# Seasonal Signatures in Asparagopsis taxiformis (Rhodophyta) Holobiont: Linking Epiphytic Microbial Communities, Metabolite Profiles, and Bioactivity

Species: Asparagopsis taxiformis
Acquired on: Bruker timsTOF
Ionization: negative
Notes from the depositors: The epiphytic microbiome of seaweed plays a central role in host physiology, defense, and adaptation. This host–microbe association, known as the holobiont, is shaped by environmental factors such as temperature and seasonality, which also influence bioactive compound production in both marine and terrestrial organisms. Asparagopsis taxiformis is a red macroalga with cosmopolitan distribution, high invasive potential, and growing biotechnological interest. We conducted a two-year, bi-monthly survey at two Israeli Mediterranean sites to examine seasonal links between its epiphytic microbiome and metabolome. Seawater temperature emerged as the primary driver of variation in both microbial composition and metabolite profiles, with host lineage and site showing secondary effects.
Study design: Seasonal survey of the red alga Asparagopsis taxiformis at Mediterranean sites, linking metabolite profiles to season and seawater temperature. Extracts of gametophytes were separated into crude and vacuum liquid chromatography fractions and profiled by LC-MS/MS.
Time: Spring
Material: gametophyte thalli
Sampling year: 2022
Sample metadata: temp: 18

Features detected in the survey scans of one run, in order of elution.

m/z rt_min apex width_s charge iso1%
160.8432 9.86 3.3e3 6 - -
457.2588 9.86 1.6e3 55 - -
833.3271 9.86 1.4e3 32 - -
351.2522 9.89 7.0e3 7 - -
283.7451 9.89 6.8e3 7 - -
341.2233 9.89 6.6e3 7 - -
393.2772 9.89 6.3e3 11 - -
283.7586 9.89 6.3e3 7 - -
283.6614 9.89 5.5e3 9 - -
283.6825 9.89 5.2e3 7 - -
283.8743 9.89 4.7e3 7 - -
283.9272 9.89 4.4e3 7 - -
284.0455 9.89 4.0e3 7 - -
379.2519 9.89 3.9e3 7 - -
284.1735 9.89 3.9e3 7 - -
523.3472 9.89 3.7e3 9 - -
639.1870 9.89 3.3e3 24 - -
691.5364 9.89 3.0e3 7 - -
381.3368 9.89 2.8e3 9 - -
237.9158 9.89 2.5e3 15 - -
637.1895 9.89 2.4e3 26 - -
383.2435 9.89 2.2e3 7 - -
619.1540 9.89 1.8e3 7 - -
471.2735 9.89 1.6e3 43 - -
517.2637 9.89 1.5e3 22 - -
365.2654 9.92 6.5e3 53 - -
383.1891 9.92 5.1e3 7 - -
284.1536 9.92 4.1e3 7 - -
284.1108 9.92 3.8e3 7 - -
503.3738 9.92 3.3e3 11 - -
818.3072 9.92 2.3e3 45 - -
601.2134 9.92 1.7e3 11 - -
603.2093 9.92 1.5e3 15 - -
194.9062 9.92 1.5e3 9 - -
276.8748 9.92 1.3e3 15 - -
832.3233 9.95 3.6e3 38 - -
581.1663 9.95 3.0e3 17 - -
579.1676 9.95 1.9e3 7 - -
617.1443 9.99 2.7e3 17 - -
427.0676 9.99 2.6e3 9 - -
553.3105 9.99 1.8e3 34 - -
477.3580 10.02 6.5e3 8 - -
476.3390 10.02 4.3e3 9 - -
465.3077 10.02 4.1e3 88 - -
581.1451 10.02 3.7e3 8 - -
583.1420 10.02 2.5e3 8 - -
580.4942 10.02 1.6e3 8 - -
594.5118 10.02 1.5e3 8 - -
199.1705 10.05 4.9e3 49 - -
473.0732 10.05 2.8e3 8 - -
639.1127 10.05 2.5e3 8 - -
429.3372 10.05 1.9e3 11 - -
687.1046 10.08 4.9e3 17 1 39
239.0601 10.08 2.6e3 13 - -
433.2959 10.08 1.8e3 19 - -
683.1088 10.08 1.6e3 8 - -
651.1282 10.11 5.6e3 17 1 27
649.1297 10.11 5.0e3 19 1 31
685.1058 10.11 4.1e3 17 1 39
523.3933 10.11 2.6e3 107 - -
165.0411 10.11 2.5e3 8 - -
647.1309 10.11 2.1e3 11 - -
695.1346 10.11 1.8e3 9 - -
747.4456 10.11 1.8e3 13 - -
581.4343 10.11 1.4e3 17 - -
493.3903 10.14 5.6e3 8 - -
313.0785 10.14 5.3e3 8 - -
631.2045 10.14 4.4e3 8 - -
583.2000 10.14 3.7e3 11 - -
587.1978 10.14 3.5e3 11 - -
953.5960 10.14 3.2e3 21 1 60
621.1750 10.14 2.9e3 24 - -
623.1738 10.14 2.5e3 17 - -
963.6253 10.14 2.4e3 15 - -
697.1300 10.14 2.1e3 13 - -
619.1776 10.14 1.6e3 9 - -
131.9443 10.14 1.3e3 19 - -
738.5080 10.17 5.4e3 36 1 47
182.9888 10.17 4.2e3 219 - -
977.6417 10.17 4.1e3 17 1 64
720.2941 10.17 4.0e3 9 - -
328.2859 10.17 3.0e3 9 - -
734.3082 10.17 1.9e3 8 - -
488.2619 10.17 1.6e3 11 - -
475.3431 10.17 1.5e3 23 - -
687.0706 10.17 1.4e3 8 - -
615.2933 10.21 6.8e3 11 1 34
627.2555 10.21 6.4e3 8 - -
569.2839 10.21 5.1e3 30 1 34
641.2713 10.21 3.5e3 11 - -
487.2685 10.21 3.2e3 67 - -
469.0783 10.21 2.8e3 8 - -
626.2718 10.21 2.3e3 11 - -
456.2736 10.21 2.1e3 9 - -
629.3089 10.24 6.4e3 11 1 38
393.3741 10.24 5.5e3 21 1 31
351.2032 10.24 4.4e3 132 1 29
621.4788 10.24 3.1e3 83 1 35
140.9864 10.24 2.7e3 8 - -
381.3376 10.24 2.3e3 11 - -
688.4270 10.24 1.2e3 15 - -
392.3119 10.27 3.5e3 81 - -
615.2104 10.27 3.3e3 19 - -
567.2043 10.27 3.0e3 19 - -
603.1821 10.27 2.8e3 21 3 66
627.2284 10.27 1.6e3 17 - -
466.3098 10.27 1.6e3 51 - -
395.3164 10.27 1.4e3 8 - -
605.1838 10.30 6.7e3 9 - -
607.4574 10.30 2.7e3 24 - -
629.2280 10.30 2.5e3 19 - -
407.3530 10.33 7.1e3 6 - -
572.2208 10.33 5.8e3 8 - -
638.4923 10.33 3.0e3 17 - -
677.2801 10.33 2.5e3 51 - -
575.2741 10.33 2.1e3 8 - -
641.3064 10.33 1.8e3 11 - -
582.3587 10.33 1.4e3 28 - -
689.3169 10.33 1.4e3 15 - -
377.2954 10.36 6.0e3 81 1 23
602.5153 10.36 5.1e3 17 1 37
405.0365 10.36 3.1e3 19 - -
648.5207 10.36 2.2e3 15 - -
407.3162 10.39 2.3e3 9 - -
433.2634 10.39 1.5e3 32 - -
662.5363 10.39 1.5e3 9 - -
297.2445 10.39 1.4e3 15 - -
419.3034 10.39 1.3e3 9 - -
339.2360 10.39 1.3e3 17 - -
557.0953 10.43 3.1e3 9 - -
230.8312 10.43 2.6e3 53 - -
567.2822 10.43 2.4e3 11 - -
619.2823 10.43 1.4e3 8 - -
681.4121 10.46 6.8e3 9 1 42
108.9964 10.46 4.4e3 9 - -
663.3645 10.46 4.0e3 8 - -
228.8330 10.46 3.6e3 97 - -
1207.7663 10.46 3.2e3 11 1 78
746.3460 10.46 2.6e3 32 - -
347.2986 10.46 1.9e3 15 - -
625.3899 10.49 4.1e3 9 - -
765.5271 10.49 3.6e3 23 - -
699.4199 10.49 3.1e3 9 - -
461.3617 10.49 2.8e3 46 - -
429.2131 10.49 2.1e3 47 - -
198.8976 10.49 2.0e3 49 - -
732.3304 10.49 1.8e3 21 - -
469.2279 10.49 1.7e3 28 - -
682.3336 10.52 7.1e3 11 1 30
419.1517 10.52 4.3e3 97 - -
925.8429 10.52 3.3e3 13 1 65
591.3355 10.52 2.9e3 58 - -
719.0660 10.52 2.5e3 11 - -
367.2623 10.52 2.4e3 49 - -
691.5297 10.52 2.2e3 17 - -
618.2827 10.52 1.7e3 15 - -
479.3742 10.55 6.8e3 8 - -
569.3292 10.55 6.0e3 60 - -
823.5567 10.55 4.2e3 24 1 57
813.5286 10.55 3.8e3 15 - -
718.9566 10.55 2.6e3 21 - -
719.6747 10.55 2.4e3 30 3 84
815.5886 10.55 2.4e3 32 - -
719.8753 10.55 2.3e3 30 - -
489.3596 10.55 2.1e3 56 - -
719.0338 10.55 2.1e3 19 - -
538.3971 10.55 2.0e3 50 - -
719.9463 10.55 2.0e3 30 - -
720.0602 10.55 1.8e3 9 - -
601.3545 10.55 1.7e3 13 - -
669.4118 10.58 5.5e3 8 - -
729.4366 10.58 3.9e3 15 - -
659.2962 10.58 3.5e3 38 - -
585.1990 10.58 3.0e3 8 - -
731.4403 10.58 2.8e3 34 - -
477.3875 10.58 2.8e3 63 - -
719.4865 10.58 2.7e3 30 3 78
719.1319 10.58 2.6e3 23 2 83
647.3064 10.58 2.3e3 67 - -
719.7757 10.58 2.2e3 30 - -
719.7936 10.58 2.1e3 13 - -
719.9134 10.58 1.9e3 9 - -
713.4260 10.58 1.7e3 15 - -
649.3060 10.58 1.7e3 19 - -
575.1706 10.61 6.3e3 11 - -
597.1400 10.61 5.7e3 9 - -
577.1681 10.61 4.9e3 11 - -
617.2238 10.61 4.7e3 30 - -
631.2399 10.61 4.5e3 15 - -
539.1936 10.61 3.8e3 9 - -
595.1425 10.61 3.6e3 9 - -
611.1920 10.61 3.4e3 13 - -
718.5749 10.61 3.2e3 19 - -
619.2223 10.61 3.1e3 26 - -
599.2147 10.61 3.1e3 8 - -
555.3103 10.61 2.7e3 63 - -
715.4216 10.61 2.7e3 13 - -
718.9282 10.61 2.4e3 17 - -
695.4733 10.61 2.3e3 24 - -
633.2387 10.61 2.3e3 9 - -
719.0997 10.61 2.3e3 17 - -
719.5094 10.61 2.3e3 19 2 91
537.1957 10.61 2.2e3 8 - -
598.3707 10.61 2.2e3 69 - -
539.3916 10.61 1.9e3 56 - -
751.5377 10.61 1.9e3 32 - -
718.9683 10.61 1.9e3 11 - -
718.6591 10.61 1.9e3 11 3 113
704.2043 10.61 1.9e3 13 - -
528.4509 10.61 1.9e3 37 - -
705.0222 10.61 1.8e3 15 - -
688.4908 10.61 1.8e3 53 - -
720.0433 10.61 1.7e3 11 - -
131.9449 10.61 1.5e3 11 - -
734.3096 10.65 3.2e3 26 - -
738.4726 10.65 3.1e3 51 - -
613.3294 10.65 2.9e3 56 - -
186.9264 10.65 2.8e3 8 - -
328.2856 10.65 2.8e3 9 - -
531.3725 10.65 2.5e3 82 - -
707.4895 10.65 2.4e3 17 - -
710.2659 10.65 2.2e3 8 - -
282.2806 10.65 1.7e3 13 - -
421.2820 10.65 1.6e3 38 - -
326.2705 10.68 6.3e3 13 1 34
501.4172 10.68 4.6e3 58 - -
649.1304 10.68 4.0e3 13 - -
536.3529 10.68 3.9e3 53 - -
651.1294 10.68 3.7e3 13 - -
665.4904 10.68 3.4e3 50 - -
717.5743 10.68 2.9e3 47 - -
687.1045 10.68 2.8e3 11 - -
685.1068 10.68 2.6e3 8 - -
762.5772 10.68 2.3e3 74 - -
689.1042 10.68 2.2e3 9 - -
365.2844 10.68 2.1e3 13 - -
583.4735 10.68 2.1e3 19 - -
645.5138 10.68 1.8e3 76 - -
409.3113 10.71 5.4e3 8 - -
553.3620 10.71 5.4e3 55 - -
441.3374 10.71 4.7e3 13 - -
299.0448 10.71 3.5e3 92 - -
605.4477 10.71 3.3e3 63 - -
581.3265 10.71 3.2e3 9 - -
589.4476 10.71 2.4e3 19 - -
769.4854 10.71 2.3e3 128 - -
487.3653 10.71 2.1e3 55 - -
561.4381 10.74 4.5e3 65 1 51
595.3420 10.74 4.1e3 11 - -
664.4903 10.74 4.1e3 100 - -
569.2948 10.74 4.0e3 9 - -
732.2943 10.74 3.6e3 8 - -
691.5199 10.74 2.5e3 33 - -
681.6234 10.74 2.3e3 41 - -
591.4322 10.74 2.1e3 69 - -
549.4231 10.74 2.0e3 84 - -
574.2041 10.74 1.8e3 9 - -
563.1700 10.77 6.4e3 13 1 26
549.3835 10.77 6.3e3 80 1 48
527.1937 10.77 4.9e3 13 - -
571.2958 10.77 4.9e3 15 - -
737.4695 10.77 4.8e3 55 - -
561.1725 10.77 4.2e3 13 - -
587.2149 10.77 3.9e3 9 - -
603.4633 10.77 2.7e3 17 - -
529.1917 10.77 2.6e3 8 - -
525.1958 10.77 2.6e3 8 - -
589.2113 10.77 2.4e3 9 - -
585.2161 10.77 2.2e3 8 - -
172.9582 10.80 6.9e3 36 - -
555.2666 10.80 4.6e3 28 - -
1173.7614 10.80 4.3e3 25 1 73
723.4549 10.80 4.2e3 93 - -
232.9252 10.80 4.0e3 17 - -
1211.7531 10.80 3.8e3 21 1 91
519.2877 10.80 2.9e3 11 - -
553.2677 10.80 2.1e3 9 - -
625.3992 10.80 1.6e3 36 - -
707.4082 10.83 4.7e3 13 - -
527.4473 10.83 4.0e3 53 - -
779.5173 10.83 2.6e3 26 - -
425.1860 10.83 2.4e3 61 - -
320.9992 10.83 2.3e3 8 - -
606.4503 10.83 1.7e3 35 - -
578.2693 10.87 6.8e3 18 1 40
509.2617 10.87 5.7e3 121 1 53
717.6067 10.87 4.2e3 60 - -
479.3056 10.87 3.7e3 63 1 42
154.9475 10.87 3.5e3 58 - -
719.0448 10.87 2.5e3 9 - -
749.5434 10.87 2.2e3 39 - -
719.8097 10.87 2.2e3 13 - -
655.1815 10.87 2.2e3 9 - -
661.5791 10.87 2.0e3 24 - -
683.4229 10.87 1.9e3 24 - -
469.2876 10.87 1.9e3 84 - -
653.3569 10.87 1.5e3 20 - -
468.2346 10.87 1.5e3 36 - -
703.4751 10.87 1.3e3 17 - -
638.2880 10.90 5.7e3 18 - -
597.3687 10.90 5.0e3 62 - -
680.6197 10.90 4.8e3 42 - -
1119.7125 10.90 4.6e3 8 - -
718.5971 10.90 4.3e3 40 - -
727.5367 10.90 3.6e3 13 - -
505.3896 10.90 3.4e3 27 - -
357.3198 10.90 3.2e3 51 - -
585.3607 10.90 3.2e3 69 - -
569.2840 10.90 3.1e3 19 - -
755.5277 10.90 3.0e3 54 1 66
570.3310 10.90 3.0e3 53 - -
343.2678 10.90 2.7e3 87 - -
237.0987 10.90 2.6e3 79 - -
719.0680 10.90 2.5e3 19 1 69
724.4569 10.90 2.4e3 100 - -
719.8503 10.90 2.4e3 11 - -
718.9061 10.90 2.4e3 25 - -
332.2884 10.90 2.4e3 55 - -
846.6389 10.90 2.4e3 48 - -
718.7927 10.90 2.3e3 32 - -
719.7472 10.90 2.3e3 20 - -
718.8724 10.90 2.3e3 19 3 114
718.7717 10.90 2.2e3 30 3 119
720.0289 10.90 2.1e3 11 - -
554.3622 10.90 2.1e3 53 - -
718.9367 10.90 2.0e3 17 - -
763.5758 10.90 2.0e3 70 - -
725.4999 10.90 2.0e3 52 - -
553.3132 10.90 1.9e3 27 - -
556.2695 10.90 1.9e3 22 - -
657.3344 10.90 1.9e3 46 - -
705.1028 10.90 1.9e3 21 - -
645.5763 10.90 1.9e3 46 - -
174.0776 10.90 1.7e3 40 - -
704.9088 10.90 1.7e3 21 - -
704.8783 10.90 1.5e3 11 - -
704.5020 10.90 1.4e3 15 2 107
719.5506 10.93 5.7e3 46 1 49
491.3751 10.93 5.0e3 13 - -
725.4410 10.93 4.5e3 11 - -
537.3951 10.93 4.0e3 63 - -
403.3248 10.93 3.8e3 81 - -
515.2817 10.93 3.6e3 58 - -
363.1852 10.93 2.8e3 109 - -
719.1562 10.93 2.7e3 23 - -
726.6259 10.93 2.6e3 40 - -
718.9963 10.93 2.5e3 11 - -
765.5555 10.93 2.5e3 40 - -
719.7097 10.93 2.4e3 32 - -
502.4195 10.93 2.4e3 57 - -
718.6923 10.93 2.4e3 32 2 107
719.1406 10.93 2.4e3 23 - -
383.1750 10.93 2.3e3 85 - -
121.0296 10.93 2.3e3 50 - -
733.4349 10.93 2.2e3 71 - -
739.4728 10.93 2.2e3 52 - -
779.5730 10.93 2.1e3 48 - -
863.5886 10.93 1.9e3 11 - -
845.4728 10.93 1.8e3 9 - -
755.4264 10.93 1.7e3 32 - -
171.1027 10.93 1.7e3 29 - -
705.0802 10.93 1.7e3 13 - -
537.3503 10.93 1.5e3 13 - -
671.4899 10.93 1.5e3 10 - -
447.2369 10.93 1.4e3 23 - -
473.2819 10.93 1.3e3 29 - -
241.0746 10.96 6.6e3 68 - -
571.3268 10.96 3.6e3 60 - -
709.4904 10.96 3.3e3 26 - -
611.3838 10.96 3.1e3 51 1 47
421.1491 10.96 2.4e3 135 - -
740.6408 10.96 2.3e3 46 - -
253.0936 10.96 2.0e3 56 - -
821.5448 10.96 1.9e3 62 - -
669.6049 10.96 1.8e3 50 - -
671.2978 10.96 1.6e3 29 - -
705.4791 10.96 1.5e3 9 - -
668.3190 10.99 5.8e3 10 1 35
221.0673 10.99 5.2e3 72 - -
525.3107 10.99 3.3e3 112 - -
845.6371 10.99 3.0e3 53 - -
187.8771 10.99 2.3e3 36 - -
129.0557 10.99 1.9e3 167 - -
145.0328 10.99 1.8e3 37 - -
659.3800 10.99 1.5e3 14 - -
736.5296 10.99 1.4e3 23 - -
1033.5348 11.02 6.6e3 6 1 73
497.1100 11.02 5.4e3 11 - -
499.1079 11.02 3.4e3 9 - -
495.1120 11.02 3.1e3 9 - -
114.9492 11.02 2.7e3 35 - -
443.1419 11.02 2.5e3 67 - -
196.8431 11.02 2.4e3 51 - -
525.2722 11.02 2.0e3 12 - -
144.9649 11.02 2.0e3 139 - -
551.3176 11.02 1.8e3 9 - -
411.1700 11.02 1.7e3 29 - -
549.3177 11.02 1.5e3 6 - -
115.9207 11.04 5.0e3 65 - -
953.8721 11.04 3.3e3 8 1 69
